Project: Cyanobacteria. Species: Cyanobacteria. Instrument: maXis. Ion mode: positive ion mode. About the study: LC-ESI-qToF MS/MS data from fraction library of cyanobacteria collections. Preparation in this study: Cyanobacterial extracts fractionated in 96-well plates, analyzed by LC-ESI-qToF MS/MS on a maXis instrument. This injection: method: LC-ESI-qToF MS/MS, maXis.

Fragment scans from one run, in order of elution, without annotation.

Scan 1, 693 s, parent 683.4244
very strong, >70% | 683.432
medium, 10-30% | 226.946; 351.147; 447.900; 465.350; 480.554; 680.400; 681.398; 681.876
weak, <10% | 124.940; 298.913; 320.918; 379.910; 430.928; 447.780; 465.320; 613.332; 614.340; 615.839; 627.913; 645.135; 650.413

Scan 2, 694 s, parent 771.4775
very strong, >70% | 226.950; 771.482
strong, 30-70% | 158.962; 362.932; 430.914; 498.901
medium, 10-30% | 242.171; 265.978; 345.238; 499.897; 566.883; 634.423; 634.877; 735.358; 767.707; 769.512; 769.606
weak, <10% | 349.292; 431.929; 520.565; 703.394; 768.661

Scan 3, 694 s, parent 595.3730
very strong, >70% | 595.381
medium, 10-30% | 226.953; 492.547; 525.296; 593.330; 593.837
weak, <10% | 92.052; 142.060; 160.967; 199.096; 265.967; 296.331; 323.125; 331.177; 348.155; 362.929; 430.903; 526.286; 547.286; 555.459; 592.640; 593.400

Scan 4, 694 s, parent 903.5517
very strong, >70% | 903.557
strong, 30-70% | 538.252; 625.262
medium, 10-30% | 226.950; 503.240; 537.250; 539.251; 565.240; 566.246; 581.270; 606.239; 607.245; 608.257; 626.265; 634.868; 900.572; 901.567
weak, <10% | 430.909; 498.904; 521.254; 621.266; 770.845

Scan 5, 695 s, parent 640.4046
very strong, >70% | 640.411
strong, 30-70% | 637.853
medium, 10-30% | 121.930; 158.963; 192.021; 283.264; 298.073; 311.294; 437.183; 437.234; 502.948; 548.924; 555.335; 569.316; 598.117; 605.808; 606.396; 617.903; 637.297; 637.348; 637.431; 638.608

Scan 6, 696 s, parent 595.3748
very strong, >70% | 595.380
strong, 30-70% | 525.287
medium, 10-30% | 142.056; 158.966; 362.933; 526.302; 592.631; 593.323; 593.819; 593.873
weak, <10% | 132.989; 282.310; 296.334; 309.135; 324.897; 325.068; 327.051; 332.170; 377.222; 430.923; 509.284; 533.012

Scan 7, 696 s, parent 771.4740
very strong, >70% | 771.483
strong, 30-70% | 226.950; 430.913
medium, 10-30% | 158.964; 235.094; 362.924; 431.915; 469.963; 498.903; 537.751; 566.885; 615.848; 712.484; 768.695
weak, <10% | 136.108; 312.215; 399.242; 452.360; 476.388; 498.958; 704.005; 723.517

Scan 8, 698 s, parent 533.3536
very strong, >70% | 226.952; 531.355
strong, 30-70% | 72.016; 158.962; 166.083; 177.117; 265.968; 299.059; 312.804; 315.909; 327.964; 362.925; 439.140; 487.307; 488.349; 497.255; 497.837; 531.477
medium, 10-30% | 344.826; 529.815; 530.323; 530.376

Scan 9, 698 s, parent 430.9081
very strong, >70% | 226.952
medium, 10-30% | 158.965; 227.956; 429.316
weak, <10% | 90.977; 149.025; 177.114; 197.981; 203.110; 231.145; 287.144; 289.192; 311.292; 312.301; 334.410; 336.240; 385.272; 428.253; 428.310; 429.176; 429.280; 429.367

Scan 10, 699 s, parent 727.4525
very strong, >70% | 727.459
medium, 10-30% | 446.978
weak, <10% | 176.083; 184.895; 195.079; 226.951; 233.079; 265.967; 313.241; 319.051; 320.863; 340.336; 394.858; 398.215; 430.942; 515.400; 542.304; 592.819; 657.357; 685.438; 724.488; 725.498

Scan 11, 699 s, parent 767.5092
very strong, >70% | 226.951
strong, 30-70% | 430.913; 498.898
medium, 10-30% | 90.973; 158.963; 270.982; 333.160; 341.210; 362.925; 463.297; 502.394; 525.262; 544.255; 566.892; 631.262; 634.880; 656.396; 764.530; 765.492; 765.557; 765.699; 765.983

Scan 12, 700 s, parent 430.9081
very strong, >70% | 226.952
medium, 10-30% | 158.964; 429.313
weak, <10% | 90.972; 152.981; 184.888; 187.071; 227.078; 227.955; 228.962; 260.985; 294.938; 309.286; 362.927; 391.101; 416.266; 428.285; 428.388; 429.172; 429.206; 429.271; 429.384

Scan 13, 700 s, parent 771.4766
very strong, >70% | 226.951; 771.485
strong, 30-70% | 498.896; 566.891
medium, 10-30% | 158.963; 343.220; 362.923; 430.908; 434.294; 560.622; 634.875; 767.532; 768.527; 769.813
weak, <10% | 275.230; 452.366; 497.302; 508.293; 521.261; 557.789; 655.381; 668.438

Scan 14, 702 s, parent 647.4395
very strong, >70% | 647.447
medium, 10-30% | 209.083; 226.951; 243.942; 370.750; 423.208; 447.905; 461.260; 510.135; 535.320; 615.840; 644.602; 645.483; 645.849
weak, <10% | 137.059; 158.958; 310.134; 351.170; 424.209; 446.914; 595.395; 644.515

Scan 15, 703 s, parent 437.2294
very strong, >70% | 92.934; 371.164; 434.285; 435.247
strong, 30-70% | 167.028; 167.141; 184.886; 188.932; 238.104; 242.277; 400.207; 407.172; 418.258; 434.216; 435.170; 435.208; 435.312

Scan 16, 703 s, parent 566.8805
very strong, >70% | 158.964; 226.953; 362.928
strong, 30-70% | 294.938; 430.919
medium, 10-30% | 173.088; 230.012; 279.157; 280.329; 332.731; 355.439; 363.927; 375.252; 430.963; 431.915; 481.263; 529.821; 530.316; 564.600; 565.260; 565.332; 565.374

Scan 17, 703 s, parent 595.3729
very strong, >70% | 525.291; 593.312; 593.828
strong, 30-70% | 158.964; 226.951; 252.883; 282.308; 286.318; 289.181; 322.987; 336.261; 341.217; 407.269; 438.231; 463.195; 492.546; 493.559; 513.580; 525.365; 526.295; 550.582; 593.365

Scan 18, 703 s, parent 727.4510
very strong, >70% | 685.436
strong, 30-70% | 226.950; 499.245; 613.369; 686.430; 724.504; 725.592
medium, 10-30% | 134.998; 140.079; 260.121; 357.136; 406.891; 406.956; 420.270; 430.914; 471.317; 513.445; 596.920; 642.421; 697.964; 723.488; 724.720

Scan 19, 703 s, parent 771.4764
very strong, >70% | 226.952
strong, 30-70% | 158.962; 430.914; 498.904
medium, 10-30% | 99.047; 108.081; 169.025; 216.920; 265.958; 343.231; 362.931; 431.922; 437.153; 523.218; 561.792; 566.888; 568.912; 638.382; 673.327; 767.696; 768.529; 769.651

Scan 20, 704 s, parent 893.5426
very strong, >70% | 539.241
strong, 30-70% | 893.555
medium, 10-30% | 540.245
weak, <10% | 226.951; 265.957; 352.955; 356.805; 429.371; 430.922; 512.413; 532.945; 541.246; 542.219; 571.271; 608.892; 615.255; 689.038; 748.115; 760.840; 891.583; 891.697; 891.923

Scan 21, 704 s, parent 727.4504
very strong, >70% | 685.437
strong, 30-70% | 226.952; 724.490
medium, 10-30% | 156.079; 209.039; 251.139; 272.198; 337.174; 419.273; 456.924; 458.295; 499.239; 521.853; 589.547; 611.364; 658.377; 686.440; 686.516; 703.490; 723.503; 725.400; 725.493

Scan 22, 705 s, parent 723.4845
very strong, >70% | 685.440; 723.491
strong, 30-70% | 499.239; 686.447
medium, 10-30% | 158.961; 226.953; 243.936; 244.952; 249.979; 255.940; 265.959; 375.251; 381.243; 419.280; 420.286; 611.369; 612.375; 619.863; 720.481; 720.827; 721.377; 721.519

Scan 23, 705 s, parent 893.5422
very strong, >70% | 539.245
strong, 30-70% | 540.247
medium, 10-30% | 226.953; 541.251; 615.255
weak, <10% | 156.991; 175.115; 309.984; 362.925; 413.078; 430.913; 556.242; 570.248; 605.902; 614.258; 616.255; 760.601; 889.601; 890.159; 890.664; 891.685; 891.735

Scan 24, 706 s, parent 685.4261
very strong, >70% | 683.436; 685.436
medium, 10-30% | 226.954
weak, <10% | 107.966; 150.128; 199.069; 265.957; 291.237; 309.204; 401.403; 430.908; 447.248; 525.343; 529.337; 559.443; 620.425; 660.838; 681.900; 682.440; 682.531; 683.362; 683.629

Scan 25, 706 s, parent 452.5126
very strong, >70% | 107.004; 260.212; 263.122; 273.024; 297.252; 317.025; 352.175; 393.212; 413.264; 414.268; 426.353; 449.864
strong, 30-70% | 149.028; 318.870; 450.503

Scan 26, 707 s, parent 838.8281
very strong, >70% | 226.952
strong, 30-70% | 362.926; 566.889
medium, 10-30% | 158.961; 173.081; 217.101; 291.194; 430.915; 525.841; 551.510; 567.899; 583.438; 585.452; 586.449; 710.459; 802.131; 834.560
weak, <10% | 139.116; 162.053; 358.410; 498.906; 771.497

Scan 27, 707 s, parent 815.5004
very strong, >70% | 150.128
medium, 10-30% | 135.101; 151.133; 209.119; 226.955; 270.979; 394.748; 522.614; 538.262; 618.399; 747.487
weak, <10% | 158.957; 362.925; 393.243; 510.452; 541.898; 545.299; 573.496; 607.731; 677.041; 685.363; 738.968

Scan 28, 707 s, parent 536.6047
very strong, >70% | 265.961
strong, 30-70% | 226.948; 284.330
medium, 10-30% | 127.038; 129.987; 136.111; 268.962; 293.251; 299.310; 364.927; 401.926; 410.195; 454.215; 455.807; 470.308; 489.802; 495.545; 532.869; 533.357; 533.566; 534.483; 534.592

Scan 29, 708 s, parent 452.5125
very strong, >70% | 414.171; 419.763; 449.233
strong, 30-70% | 167.111; 188.993; 189.018; 226.956; 227.968; 243.292; 256.304; 267.283; 301.193; 315.111; 320.867; 366.409; 369.202; 379.180; 413.275; 427.282; 450.491

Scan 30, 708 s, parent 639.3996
very strong, >70% | 569.314; 637.356
strong, 30-70% | 282.316; 284.819; 301.138; 303.138; 311.290; 404.944; 447.914; 472.166; 473.206; 485.785; 492.298; 497.212; 498.902; 520.593; 551.848; 553.301; 571.806; 607.348; 636.419; 637.854

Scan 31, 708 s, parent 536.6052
very strong, >70% | 536.613
medium, 10-30% | 104.105; 127.040; 215.090; 216.924; 256.256; 265.966; 284.306; 454.805; 481.256; 492.563; 495.244; 520.588; 533.576; 534.606
weak, <10% | 122.094; 129.985; 269.306; 283.320; 298.320; 347.252; 454.224

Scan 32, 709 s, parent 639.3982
very strong, >70% | 150.130; 158.968; 569.318; 637.853
strong, 30-70% | 129.984; 187.104; 210.110; 245.226; 247.196; 251.003; 265.969; 275.155; 332.179; 362.933; 397.433; 427.199; 430.938; 442.227; 525.816; 636.440; 636.869; 637.380

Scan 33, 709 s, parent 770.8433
very strong, >70% | 226.952
strong, 30-70% | 108.081; 362.925; 430.919; 566.886; 634.878
medium, 10-30% | 51.980; 135.001; 158.965; 195.004; 227.952; 251.095; 301.196; 498.900; 515.897; 545.451; 566.709; 567.891; 702.864; 767.507; 768.631; 770.850

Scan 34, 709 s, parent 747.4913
very strong, >70% | 747.500
medium, 10-30% | 130.152; 158.962; 176.133; 226.950; 251.092; 252.091; 269.967; 317.212; 362.928; 472.892; 474.950; 575.348; 629.538; 635.369; 687.473; 711.393; 744.442; 744.835; 745.420; 745.553; 745.843

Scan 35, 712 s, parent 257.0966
very strong, >70% | 120.986; 190.811
strong, 30-70% | 45.010; 187.061; 189.083; 191.141; 211.132; 231.073; 232.739; 235.092; 239.155; 255.091

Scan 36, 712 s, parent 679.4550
very strong, >70% | 455.219
strong, 30-70% | 677.482
medium, 10-30% | 122.092; 136.009; 158.975; 174.941; 186.955; 189.171; 206.079; 226.950; 252.880; 375.251; 396.410; 404.923; 495.271; 497.264; 551.345; 568.347; 613.332; 614.771; 663.456; 676.759

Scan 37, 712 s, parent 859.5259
very strong, >70% | 859.538
strong, 30-70% | 226.952
medium, 10-30% | 151.029; 154.990; 158.969; 197.981; 236.982; 354.891; 417.291; 441.295; 531.362; 632.808; 633.509; 721.662; 793.580; 857.475
weak, <10% | 107.966; 193.011; 285.061; 515.893; 583.892; 855.642

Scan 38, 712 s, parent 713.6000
very strong, >70% | 474.377; 713.608
strong, 30-70% | 236.148; 711.424
medium, 10-30% | 181.142; 214.156; 226.952; 297.241; 301.103; 455.161; 456.372; 475.389; 497.277; 597.495; 633.459; 641.948; 643.522; 644.603; 650.457; 710.402; 710.577; 711.798

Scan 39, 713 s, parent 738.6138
very strong, >70% | 738.622
strong, 30-70% | 474.379
medium, 10-30% | 226.950; 236.147; 456.372; 475.380; 482.385; 500.396
weak, <10% | 144.100; 149.136; 200.126; 265.959; 430.906; 457.370; 476.382; 483.385; 501.397; 527.348; 605.897; 648.526; 670.597; 735.585

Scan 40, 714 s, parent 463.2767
very strong, >70% | 226.949; 393.207
strong, 30-70% | 158.964; 308.166; 325.074; 389.716
medium, 10-30% | 144.037; 171.064; 180.967; 244.132; 265.171; 268.307; 293.173; 324.181; 415.205; 420.322; 423.257; 460.296; 461.162; 461.289; 461.348

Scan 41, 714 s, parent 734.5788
very strong, >70% | 474.373; 500.389
strong, 30-70% | 226.949; 236.147; 475.378; 734.584
medium, 10-30% | 158.968; 220.131; 247.242; 263.249; 313.283; 391.285; 456.366; 473.356; 474.188; 482.377; 498.903; 501.401; 648.526; 731.450
weak, <10% | 143.122; 392.274

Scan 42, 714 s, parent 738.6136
very strong, >70% | 738.621
medium, 10-30% | 226.951; 236.150; 474.378; 500.393
weak, <10% | 129.984; 144.102; 200.119; 362.925; 401.932; 430.917; 456.368; 469.925; 475.379; 476.385; 482.387; 498.907; 501.403; 734.579; 735.587; 736.474; 736.602

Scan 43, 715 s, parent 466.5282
very strong, >70% | 466.532
medium, 10-30% | 463.778
weak, <10% | 129.993; 148.925; 149.024; 175.033; 183.961; 195.059; 226.952; 243.943; 260.875; 265.961; 275.164; 295.177; 314.339; 377.188; 381.150; 463.268; 463.314; 463.415; 464.264; 464.303

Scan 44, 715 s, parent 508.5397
very strong, >70% | 508.545
medium, 10-30% | 230.938; 254.286; 256.266; 284.295; 362.223; 421.226; 441.289; 506.425
weak, <10% | 144.140; 223.787; 226.253; 243.123; 265.967; 271.007; 295.807; 324.350; 396.178; 437.234; 438.246; 439.188; 506.302

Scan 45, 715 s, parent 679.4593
very strong, >70% | 226.951
strong, 30-70% | 455.206; 676.767; 677.500; 679.452
medium, 10-30% | 122.100; 133.090; 135.001; 184.126; 209.043; 265.965; 320.858; 430.907; 430.936; 440.958; 457.263; 474.931; 478.309; 615.351; 618.523; 635.325; 677.544

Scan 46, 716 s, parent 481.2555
very strong, >70% | 441.396
strong, 30-70% | 141.101; 161.139; 166.091; 208.994; 261.188; 311.287; 331.303; 343.300; 351.233; 419.076; 426.172; 478.510; 478.928; 479.355; 479.399; 479.519
medium, 10-30% | 216.223; 437.130; 442.400; 463.538

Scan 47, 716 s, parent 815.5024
very strong, >70% | 539.388; 811.653; 813.835
strong, 30-70% | 50.958; 135.133; 150.160; 151.164; 227.007; 363.010; 394.321; 475.489; 522.735; 533.378; 540.423; 577.046; 581.977; 584.380; 683.583; 703.024; 812.656; 813.662; 813.981

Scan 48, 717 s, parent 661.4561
very strong, >70% | 437.313; 549.478; 658.522; 659.669
strong, 30-70% | 151.116; 176.138; 225.130; 263.124; 265.128; 399.959; 405.391; 465.423; 495.372; 499.487; 530.983; 550.447; 550.481; 630.046; 647.820; 657.516; 658.283; 659.523

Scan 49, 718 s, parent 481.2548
very strong, >70% | 441.401; 442.404
strong, 30-70% | 175.995; 343.297; 365.256; 413.356; 478.381
medium, 10-30% | 173.123; 233.034; 338.220; 343.231; 395.220; 413.073; 416.308; 417.067; 439.481; 440.212; 478.342; 478.656; 479.379; 479.446; 479.518

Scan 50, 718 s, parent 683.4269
very strong, >70% | 225.139; 283.252; 363.016; 496.392; 615.498; 681.888
strong, 30-70% | 135.030; 141.094; 155.105; 159.009; 175.077; 187.129; 305.232; 359.349; 455.336; 459.299; 468.447; 482.324; 498.571; 548.349; 565.583; 567.506

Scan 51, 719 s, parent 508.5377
very strong, >70% | 129.991; 256.266; 257.266; 362.187; 376.263; 441.296; 442.072; 442.291; 469.004; 506.305; 506.549
strong, 30-70% | 102.092; 156.074; 208.888; 255.078; 271.316; 284.301; 301.175; 440.238; 444.344; 448.974; 474.472

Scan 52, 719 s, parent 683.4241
very strong, >70% | 226.949; 613.346; 681.886
strong, 30-70% | 132.987; 158.957; 217.131; 225.075; 238.028; 242.922; 256.906; 265.963; 272.205; 362.941; 379.922; 456.206; 468.336; 498.312; 557.354; 649.888; 664.447; 668.096; 681.365

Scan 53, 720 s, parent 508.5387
very strong, >70% | 256.266
strong, 30-70% | 210.115; 284.295; 367.390; 438.236; 441.301; 505.342
medium, 10-30% | 129.993; 254.941; 262.105; 285.303; 304.983; 340.361; 354.130; 368.402; 372.957; 374.227; 380.715; 437.240; 447.904; 490.753; 505.522

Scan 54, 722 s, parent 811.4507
very strong, >70% | 583.396
strong, 30-70% | 402.036; 555.354
medium, 10-30% | 150.163; 152.176; 207.120; 227.007; 265.095; 266.026; 271.216; 296.018; 431.021; 467.655; 474.506; 557.354; 581.409; 585.386; 661.625; 724.736; 807.731; 808.744; 809.784

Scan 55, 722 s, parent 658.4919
very strong, >70% | 225.131; 489.436
strong, 30-70% | 133.098; 150.163; 161.098; 467.450; 549.467; 601.587; 601.621; 656.661
medium, 10-30% | 150.186; 151.110; 165.129; 377.287; 417.352; 437.323; 492.688; 522.733; 542.627; 546.506; 547.521; 602.660

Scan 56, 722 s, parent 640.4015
very strong, >70% | 637.509
strong, 30-70% | 136.149; 155.107; 213.205; 227.004; 243.187; 267.039; 337.345; 354.023; 357.375; 431.106; 437.044; 438.052; 471.212; 572.426; 574.613; 577.508; 599.599; 601.511; 618.574; 638.520; 638.841

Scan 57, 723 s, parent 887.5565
very strong, >70% | 609.419
strong, 30-70% | 549.383; 591.404
medium, 10-30% | 531.368; 539.371; 550.385; 592.406; 607.441; 608.414; 610.422; 885.807
weak, <10% | 363.015; 466.650; 475.334; 521.381; 536.376; 547.396; 548.371; 559.365; 593.421; 611.427; 884.953

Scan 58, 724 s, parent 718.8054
very strong, >70% | 227.006; 649.663; 716.977
strong, 30-70% | 90.999; 159.001; 173.127; 215.103; 216.978; 244.018; 355.011; 448.017; 450.016; 470.049; 516.038; 520.497; 523.577; 584.901; 649.710; 652.016; 671.645; 716.011; 716.610

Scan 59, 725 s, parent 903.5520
very strong, >70% | 903.565
strong, 30-70% | 226.952; 565.247; 625.266
medium, 10-30% | 158.966; 294.941; 503.239; 505.249; 537.245; 538.255; 539.249; 563.265; 566.254; 566.921; 581.281; 606.241; 607.255; 608.256; 626.270; 631.254; 634.876; 885.542

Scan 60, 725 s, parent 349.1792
very strong, >70% | 349.183
medium, 10-30% | 347.157
weak, <10% | 95.084; 218.103; 218.166; 347.102; 347.188; 347.257

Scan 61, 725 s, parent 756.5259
very strong, >70% | 673.537
strong, 30-70% | 686.563
medium, 10-30% | 259.018; 265.967; 320.147; 321.153; 391.279; 395.316; 417.308; 420.002; 430.909; 431.934; 473.293; 489.294; 552.992; 584.389; 644.421; 644.591; 674.541; 687.578; 697.519; 727.734

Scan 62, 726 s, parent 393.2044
very strong, >70% | 226.952
strong, 30-70% | 120.984; 128.077; 158.966; 260.090; 289.721; 327.223; 390.262; 390.384; 391.155; 391.202; 391.249; 391.281

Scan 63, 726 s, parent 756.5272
very strong, >70% | 673.543
strong, 30-70% | 320.149; 674.546; 687.575
medium, 10-30% | 158.970; 174.944; 221.121; 226.949; 301.107; 303.148; 320.265; 363.230; 419.105; 420.350; 474.387; 554.905; 583.424; 644.417; 686.569; 753.678
weak, <10% | 335.256; 362.944
